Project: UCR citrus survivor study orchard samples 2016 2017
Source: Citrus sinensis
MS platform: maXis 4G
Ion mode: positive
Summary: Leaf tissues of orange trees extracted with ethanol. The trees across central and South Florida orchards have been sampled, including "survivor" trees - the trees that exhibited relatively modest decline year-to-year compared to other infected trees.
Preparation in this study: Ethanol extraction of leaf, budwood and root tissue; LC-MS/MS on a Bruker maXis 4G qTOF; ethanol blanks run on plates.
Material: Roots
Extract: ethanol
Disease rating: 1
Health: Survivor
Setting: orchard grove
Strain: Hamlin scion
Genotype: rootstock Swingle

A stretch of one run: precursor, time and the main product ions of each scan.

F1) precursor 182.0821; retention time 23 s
113.963   0.129 / 119.049   0.154 / 123.046   0.473 / 136.077   0.787 / 141.959   0.361 / 147.043   0.171 / 148.992   0.115 / 149.990   0.143 / 153.035   0.104 / 157.972   0.188 / 159.971   1.000 / 165.054   0.750 / 177.980   0.204 / 182.083   0.563

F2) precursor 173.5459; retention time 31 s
110.979   0.035 / 112.955   0.035 / 119.022   0.052 / 128.023   0.110 / 137.035   0.045 / 143.985   0.082 / 150.019   0.082 / 153.056   0.040 / 158.995   0.096 / 162.006   0.034 / 162.038   0.150 / 164.971   0.036 / 171.012   0.109 / 171.043   1.000

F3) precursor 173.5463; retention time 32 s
97.024   0.055 / 98.012   0.039 / 104.013   0.044 / 119.005   0.037 / 128.024   0.066 / 133.982   0.048 / 139.031   0.040 / 142.987   0.039 / 148.040   0.055 / 152.954   0.036 / 153.032   0.082 / 162.039   0.231 / 171.043   1.000 / 172.014   0.044

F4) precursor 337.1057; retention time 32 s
148.080   0.110 / 158.996   0.143 / 160.021   0.099 / 160.060   0.081 / 160.080   0.212 / 187.047   0.093 / 200.940   0.078 / 223.036   0.239 / 263.066   0.096 / 291.068   0.209 / 309.088   0.096 / 309.977   0.102 / 328.137   0.075 / 337.109   1.000

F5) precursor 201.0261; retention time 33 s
114.058   0.068 / 139.035   0.063 / 141.958   0.070 / 152.971   0.072 / 155.003   0.061 / 158.971   0.074 / 162.038   0.173 / 169.027   0.063 / 171.043   1.000 / 172.002   0.079 / 172.042   0.063 / 176.983   0.178 / 180.045   0.079 / 188.021   0.070

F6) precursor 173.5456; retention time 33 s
86.053   0.046 / 116.988   0.050 / 119.019   0.040 / 132.934   0.062 / 138.994   0.050 / 141.065   0.050 / 148.037   0.096 / 150.005   0.045 / 150.025   0.107 / 157.995   0.050 / 162.039   0.170 / 162.203   0.056 / 171.043   1.000 / 171.078   0.062

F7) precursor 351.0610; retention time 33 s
148.076   0.329 / 160.078   0.595 / 203.022   0.717 / 204.033   0.171 / 221.034   0.260 / 245.031   0.194 / 263.043   0.161 / 289.085   0.243 / 305.045   0.174 / 310.130   0.372 / 322.131   0.197 / 323.062   0.322 / 341.084   0.240 / 351.058   1.000

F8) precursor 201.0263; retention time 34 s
114.045   0.125 / 136.944   0.107 / 138.064   0.125 / 148.040   0.100 / 148.987   0.161 / 156.068   0.154 / 158.002   0.089 / 161.012   0.100 / 171.017   0.129 / 171.042   1.000 / 172.042   0.118 / 176.975   0.243 / 180.028   0.104 / 184.065   0.125

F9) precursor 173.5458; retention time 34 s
97.028   0.066 / 98.014   0.042 / 110.014   0.046 / 119.016   0.082 / 119.091   0.055 / 128.025   0.108 / 137.029   0.063 / 145.053   0.041 / 148.040   0.042 / 157.047   0.055 / 157.996   0.041 / 162.038   0.182 / 170.046   0.047 / 171.043   1.000

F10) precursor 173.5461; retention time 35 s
126.027   0.071 / 128.027   0.065 / 131.027   0.067 / 137.026   0.077 / 139.033   0.079 / 142.982   0.067 / 142.999   0.065 / 148.042   0.055 / 150.014   0.128 / 157.968   0.057 / 159.000   0.132 / 162.034   0.172 / 171.042   1.000 / 172.043   0.067

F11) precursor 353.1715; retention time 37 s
85.025   0.044 / 148.077   0.158 / 160.076   1.000 / 191.119   0.121 / 194.961   0.044 / 203.024   0.118 / 212.913   0.045 / 221.036   0.086 / 305.049   0.062 / 306.908   0.045 / 310.126   0.187 / 322.132   0.172 / 331.402   0.045 / 351.059   0.124

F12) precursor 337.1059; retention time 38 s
79.054   0.061 / 116.068   0.061 / 167.995   0.086 / 189.046   0.083 / 221.074   0.078 / 243.027   0.064 / 258.008   0.059 / 289.057   0.061 / 293.305   0.073 / 296.153   0.064 / 315.385   0.061 / 319.908   0.073 / 327.937   0.081 / 337.108   1.000

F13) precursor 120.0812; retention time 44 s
96.995   0.145 / 120.081   1.000

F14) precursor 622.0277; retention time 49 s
170.969   0.080 / 226.902   0.080 / 228.975   0.073 / 291.938   0.101 / 324.009   0.086 / 331.958   0.254 / 372.967   0.095 / 432.783   0.101 / 442.774   0.073 / 454.041   0.073 / 503.156   0.107 / 517.955   0.073 / 590.509   0.076 / 622.031   1.000

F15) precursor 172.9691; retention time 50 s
84.949   0.381 / 122.021   0.298 / 125.975   0.369 / 142.986   0.440 / 143.967   0.417 / 143.993   0.226 / 149.990   0.583 / 150.016   1.000 / 152.005   0.452 / 155.007   0.310 / 156.957   0.262 / 162.010   0.595 / 162.060   0.286 / 167.971   0.298

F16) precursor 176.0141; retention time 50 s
125.005   0.407 / 132.068   0.372 / 133.017   0.140 / 156.968   0.372 / 158.007   0.512 / 161.085   0.256 / 176.014   1.000

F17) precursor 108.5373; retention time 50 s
86.008   0.328 / 87.004   0.616 / 96.009   1.000 / 106.035   0.256

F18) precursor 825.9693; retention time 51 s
125.995   0.081 / 268.883   0.113 / 337.877   0.079 / 355.070   0.084 / 357.914   0.099 / 368.958   0.081 / 419.425   0.076 / 461.081   0.079 / 565.201   0.103 / 581.929   0.126 / 606.578   0.111 / 693.933   0.163 / 694.943   0.133 / 825.967   1.000

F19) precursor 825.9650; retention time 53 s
263.902   0.136 / 274.981   0.056 / 337.885   0.051 / 346.933   0.065 / 447.907   0.051 / 469.909   0.059 / 471.916   0.051 / 508.158   0.049 / 581.944   0.051 / 588.867   0.051 / 614.058   0.051 / 677.956   0.066 / 822.023   0.076 / 825.971   1.000

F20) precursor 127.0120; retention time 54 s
84.960   1.000 / 85.038   0.057 / 97.990   0.044 / 102.968   0.071 / 113.026   0.067 / 120.980   0.044 / 127.010   0.130

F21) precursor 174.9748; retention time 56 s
78.996   0.066 / 106.994   0.066 / 124.046   0.086 / 125.004   0.060 / 134.979   0.069 / 151.022   0.154 / 156.959   0.083 / 158.006   0.080 / 158.956   0.063 / 162.063   0.077 / 166.003   0.071 / 167.076   0.077 / 172.963   0.094 / 174.973   1.000

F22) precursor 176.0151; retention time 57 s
118.088   0.406 / 125.003   0.311 / 135.944   0.352 / 146.086   0.446 / 153.000   0.270 / 153.939   0.392 / 155.061   0.433 / 156.937   0.406 / 156.965   1.000 / 157.972   0.446 / 158.060   0.284 / 158.968   0.743 / 159.117   0.298 / 159.969   0.311

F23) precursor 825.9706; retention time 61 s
181.053   0.051 / 264.894   0.065 / 392.087   0.054 / 467.936   0.052 / 469.913   0.044 / 511.092   0.044 / 517.024   0.055 / 581.943   0.081 / 587.964   0.048 / 630.823   0.052 / 693.953   0.153 / 694.954   0.046 / 822.014   0.044 / 825.969   1.000

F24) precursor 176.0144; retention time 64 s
125.002   0.880 / 127.039   0.500 / 128.953   0.400 / 132.003   0.460 / 133.096   0.360 / 138.955   0.460 / 140.963   0.400 / 146.977   0.500 / 148.978   0.440 / 156.964   1.000 / 170.967   0.640

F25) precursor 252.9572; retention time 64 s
85.099   0.092 / 121.019   0.084 / 131.065   0.097 / 147.047   0.084 / 159.119   0.097 / 167.936   0.143 / 192.046   0.105 / 209.114   0.101 / 219.033   0.101 / 225.035   0.151 / 234.948   0.563 / 236.937   0.088 / 236.957   0.126 / 252.957   1.000

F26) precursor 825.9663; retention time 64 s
238.025   0.050 / 245.940   0.057 / 254.984   0.052 / 337.896   0.049 / 508.872   0.050 / 541.131   0.054 / 542.972   0.052 / 581.936   0.090 / 615.295   0.049 / 693.712   0.055 / 693.936   0.085 / 694.947   0.058 / 695.939   0.057 / 825.968   1.000

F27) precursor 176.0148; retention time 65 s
88.953   0.386 / 119.078   0.404 / 131.973   0.351 / 135.117   0.421 / 154.047   0.456 / 156.976   1.000 / 158.009   0.737 / 160.083   0.386 / 166.991   0.737 / 168.064   0.421 / 170.966   0.386 / 173.005   0.368 / 173.986   0.333 / 176.013   0.737

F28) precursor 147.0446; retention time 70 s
78.997   0.066 / 118.067   0.048 / 119.049   0.104 / 128.052   0.051 / 128.948   0.030 / 132.999   0.068 / 136.058   0.078 / 138.093   0.043 / 142.989   0.068 / 147.046   1.000

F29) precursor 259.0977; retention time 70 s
118.089   0.077 / 147.044   0.130 / 148.051   0.069 / 181.977   0.069 / 184.058   0.102 / 186.971   0.075 / 189.061   0.063 / 202.036   0.065 / 217.049   0.126 / 229.020   0.075 / 229.054   0.134 / 230.924   0.065 / 252.952   0.171 / 259.099   1.000

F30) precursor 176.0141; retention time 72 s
120.932   0.365 / 125.009   0.446 / 125.987   0.419 / 129.013   0.311 / 129.981   0.378 / 130.017   0.324 / 141.090   0.311 / 145.995   0.351 / 149.058   0.622 / 149.131   0.378 / 150.016   0.757 / 151.987   0.405 / 156.970   0.446 / 158.007   1.000

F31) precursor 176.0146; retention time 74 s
123.045   0.386 / 124.987   0.386 / 125.004   1.000 / 131.083   0.333 / 132.002   0.316 / 136.093   0.316 / 141.096   0.631 / 148.975   0.474 / 150.014   0.421 / 152.998   0.754 / 156.977   0.561 / 157.984   0.369 / 158.008   0.421 / 176.015   0.877

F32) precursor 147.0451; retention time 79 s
91.054   0.056 / 102.058   0.023 / 118.064   0.066 / 118.081   0.029 / 119.048   0.177 / 120.008   0.014 / 124.013   0.013 / 129.021   0.019 / 133.051   0.025 / 134.011   0.021 / 134.978   0.022 / 136.957   0.024 / 147.046   1.000

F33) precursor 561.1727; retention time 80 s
118.066   0.078 / 119.050   0.075 / 137.057   0.093 / 146.062   0.347 / 147.047   0.115 / 177.053   0.078 / 188.072   0.876 / 189.073   0.077 / 205.098   1.000 / 206.093   0.117 / 333.098   0.077 / 431.137   0.073 / 559.117   0.111 / 559.240   0.086

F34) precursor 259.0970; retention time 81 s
132.101   0.083 / 133.981   0.093 / 147.044   0.248 / 149.050   0.104 / 162.063   0.068 / 209.999   0.072 / 213.975   0.077 / 217.071   0.128 / 224.091   0.176 / 227.079   0.103 / 229.048   0.248 / 234.958   0.083 / 252.955   0.122 / 259.101   1.000

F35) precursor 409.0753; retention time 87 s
136.065   0.118 / 145.031   0.108 / 145.044   0.121 / 147.047   0.124 / 149.061   0.121 / 162.058   0.111 / 175.197   0.142 / 177.057   0.224 / 185.042   0.163 / 199.040   0.432 / 233.029   0.610 / 242.139   0.150 / 407.126   0.129 / 409.081   1.000

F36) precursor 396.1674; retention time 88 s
149.094   0.127 / 165.048   0.098 / 165.092   0.095 / 177.057   0.130 / 190.090   0.204 / 195.037   0.112 / 215.132   0.104 / 234.110   0.355 / 234.138   0.154 / 373.090   0.104 / 394.122   0.101 / 394.166   0.201 / 394.252   0.095 / 396.171   1.000

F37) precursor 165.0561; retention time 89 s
84.964   0.033 / 102.970   0.043 / 109.065   0.101 / 124.084   0.046 / 125.985   0.039 / 137.060   0.103 / 138.064   0.035 / 139.982   0.035 / 143.997   0.192 / 150.003   0.046 / 162.000   0.037 / 165.056   1.000

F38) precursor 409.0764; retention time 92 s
127.112   0.077 / 136.063   0.095 / 145.028   0.266 / 147.045   0.138 / 149.060   0.053 / 162.055   0.054 / 177.057   0.494 / 178.061   0.060 / 183.067   0.047 / 199.037   0.182 / 200.034   0.068 / 233.029   0.183 / 390.123   0.062 / 409.078   1.000

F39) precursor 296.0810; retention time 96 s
105.043   0.045 / 112.991   0.056 / 147.003   0.048 / 163.040   1.000 / 164.038   0.088 / 203.023   0.050 / 219.019   0.117 / 237.025   0.103 / 255.053   0.112 / 264.060   0.086 / 273.064   0.696 / 274.062   0.055 / 282.066   0.068 / 291.041   0.115

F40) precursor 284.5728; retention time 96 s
98.976   0.091 / 110.982   0.087 / 119.049   0.085 / 131.007   0.100 / 163.039   1.000 / 164.043   0.152 / 177.059   0.117 / 201.000   0.119 / 237.029   0.078 / 262.949   0.145 / 267.087   0.102 / 273.031   0.095 / 273.063   0.879 / 282.070   0.137

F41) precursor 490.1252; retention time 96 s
85.029   0.043 / 129.057   0.057 / 163.040   1.000 / 164.044   0.137 / 179.036   0.107 / 193.050   0.047 / 237.010   0.041 / 325.095   0.475 / 326.098   0.111 / 331.105   0.046 / 341.086   0.063 / 435.128   0.053 / 471.152   0.091 / 490.125   0.528

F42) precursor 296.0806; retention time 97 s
105.033   0.800 / 119.049   0.260 / 123.073   0.100 / 146.994   0.145 / 147.044   0.207 / 163.040   1.000 / 164.044   0.240 / 175.045   0.121 / 207.067   0.200 / 234.955   0.109 / 245.793   0.114 / 264.059   0.121 / 273.063   0.660 / 285.078   0.117

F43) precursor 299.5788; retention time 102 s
129.058   0.093 / 170.015   0.172 / 178.027   0.087 / 192.046   0.083 / 193.005   0.098 / 193.051   0.724 / 200.989   0.107 / 205.015   0.065 / 267.059   0.104 / 270.059   0.154 / 277.006   0.078 / 279.066   1.000 / 288.072   0.191 / 291.015   0.124

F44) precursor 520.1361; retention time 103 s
85.030   0.096 / 129.055   0.055 / 177.054   0.063 / 178.028   0.040 / 193.051   1.000 / 194.054   0.077 / 215.033   0.123 / 237.033   0.034 / 331.100   0.117 / 355.105   0.307 / 356.105   0.050 / 375.081   0.029 / 501.164   0.064 / 520.137   0.542

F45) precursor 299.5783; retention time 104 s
99.081   0.220 / 129.064   0.152 / 193.050   0.933 / 195.060   0.166 / 219.026   0.314 / 236.041   0.179 / 237.033   0.260 / 238.029   0.166 / 261.062   0.229 / 271.054   0.220 / 274.086   0.175 / 279.063   1.000 / 280.063   0.318 / 285.032   0.247

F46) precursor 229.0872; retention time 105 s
86.095   0.062 / 175.038   0.236 / 176.047   0.077 / 177.053   0.056 / 181.954   0.078 / 182.081   0.045 / 186.955   0.038 / 187.040   0.056 / 189.010   0.045 / 204.976   0.042 / 207.987   0.045 / 214.069   0.076 / 219.137   0.053 / 229.087   1.000

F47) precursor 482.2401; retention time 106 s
119.088   0.063 / 121.067   0.076 / 122.066   0.070 / 138.093   0.102 / 151.111   0.098 / 165.093   0.139 / 177.058   0.065 / 178.062   0.065 / 183.104   0.094 / 207.070   0.086 / 284.082   0.066 / 439.078   0.078 / 479.203   0.144 / 482.241   1.000

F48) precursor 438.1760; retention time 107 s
109.104   0.161 / 127.115   0.133 / 159.125   0.152 / 175.039   0.144 / 177.054   0.264 / 192.066   0.114 / 204.071   0.345 / 207.065   0.108 / 219.175   0.161 / 237.185   0.139 / 258.115   0.634 / 259.115   0.125 / 276.126   0.533 / 438.180   1.000

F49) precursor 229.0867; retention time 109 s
124.995   0.061 / 132.051   0.059 / 147.040   0.041 / 175.042   0.089 / 189.007   0.058 / 207.054   0.043 / 209.076   0.049 / 209.956   0.045 / 214.063   0.122 / 216.091   0.051 / 222.080   0.051 / 223.052   0.045 / 227.080   0.056 / 229.090   1.000

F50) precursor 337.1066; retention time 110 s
128.988   0.098 / 145.030   0.093 / 147.045   1.000 / 148.046   0.098 / 176.072   0.417 / 214.134   0.117 / 257.013   0.088 / 265.175   0.130 / 273.125   0.098 / 289.037   0.082 / 294.903   0.096 / 315.013   0.080 / 318.076   0.088 / 337.110   0.894

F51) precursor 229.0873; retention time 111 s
98.975   0.042 / 119.043   0.038 / 135.004   0.041 / 143.005   0.049 / 147.045   0.391 / 163.941   0.036 / 175.041   0.062 / 186.962   0.048 / 187.044   0.073 / 187.074   0.038 / 203.027   0.077 / 213.058   0.153 / 219.051   0.046 / 229.088   1.000

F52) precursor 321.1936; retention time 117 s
114.102   0.099 / 128.120   0.069 / 145.026   0.180 / 177.057   1.000 / 178.058   0.071 / 207.065   0.135 / 248.128   0.137 / 277.002   0.091 / 278.981   0.073 / 282.072   0.093 / 298.010   0.107 / 319.128   0.109 / 319.242   0.109 / 321.196   0.554

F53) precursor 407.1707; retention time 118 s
145.047   0.103 / 162.054   0.429 / 174.054   0.365 / 186.059   0.134 / 207.141   0.086 / 210.094   0.225 / 228.104   1.000 / 229.103   0.120 / 246.081   0.265 / 246.114   0.666 / 297.056   0.071 / 333.131   0.080 / 405.150   0.204 / 407.166   0.569

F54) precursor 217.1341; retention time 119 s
129.070   0.105 / 130.066   0.286 / 131.051   0.150 / 135.111   0.135 / 152.994   0.086 / 167.015   0.132 / 170.971   0.083 / 173.032   0.090 / 174.066   0.090 / 174.966   0.086 / 194.946   0.098 / 201.177   0.083 / 214.936   0.090 / 217.136   1.000

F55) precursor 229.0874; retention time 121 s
138.061   0.046 / 143.986   0.045 / 173.061   0.062 / 175.038   0.178 / 185.086   0.054 / 187.038   0.053 / 197.054   0.044 / 201.095   0.046 / 204.969   0.064 / 207.081   0.062 / 209.982   0.051 / 213.057   0.087 / 227.068   0.042 / 229.088   1.000

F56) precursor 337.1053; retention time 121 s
159.003   0.130 / 169.067   0.134 / 177.055   0.208 / 178.078   0.141 / 202.060   0.127 / 210.057   0.113 / 248.128   0.130 / 254.148   0.120 / 295.201   0.134 / 313.927   0.123 / 325.062   0.130 / 335.123   0.127 / 335.207   0.468 / 337.106   1.000

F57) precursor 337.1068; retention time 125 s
85.068   0.098 / 105.019   0.093 / 105.072   0.135 / 107.086   0.093 / 177.015   0.162 / 195.041   0.109 / 195.102   0.478 / 212.104   0.127 / 214.122   0.119 / 263.152   0.106 / 288.072   0.202 / 309.125   0.090 / 312.093   0.098 / 337.106   1.000

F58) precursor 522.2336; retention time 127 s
121.028   0.389 / 121.065   0.293 / 138.092   0.253 / 191.144   0.122 / 207.067   0.071 / 209.155   0.652 / 210.159   0.136 / 223.098   0.789 / 224.104   0.127 / 227.165   0.301 / 367.145   0.102 / 385.147   0.077 / 507.498   0.063 / 522.233   1.000

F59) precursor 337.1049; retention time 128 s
76.043   0.097 / 81.022   0.069 / 137.062   0.095 / 147.080   0.073 / 207.066   0.121 / 213.262   0.065 / 219.014   0.078 / 223.016   0.086 / 237.025   0.119 / 253.038   0.069 / 285.072   0.088 / 294.923   0.078 / 335.081   0.091 / 337.105   1.000

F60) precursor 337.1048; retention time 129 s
170.038   0.175 / 177.050   0.082 / 181.068   0.082 / 206.125   0.096 / 264.117   0.090 / 294.089   0.076 / 294.131   0.079 / 294.874   0.107 / 295.107   0.145 / 312.930   0.082 / 313.119   0.076 / 327.059   0.137 / 335.081   0.079 / 337.107   1.000
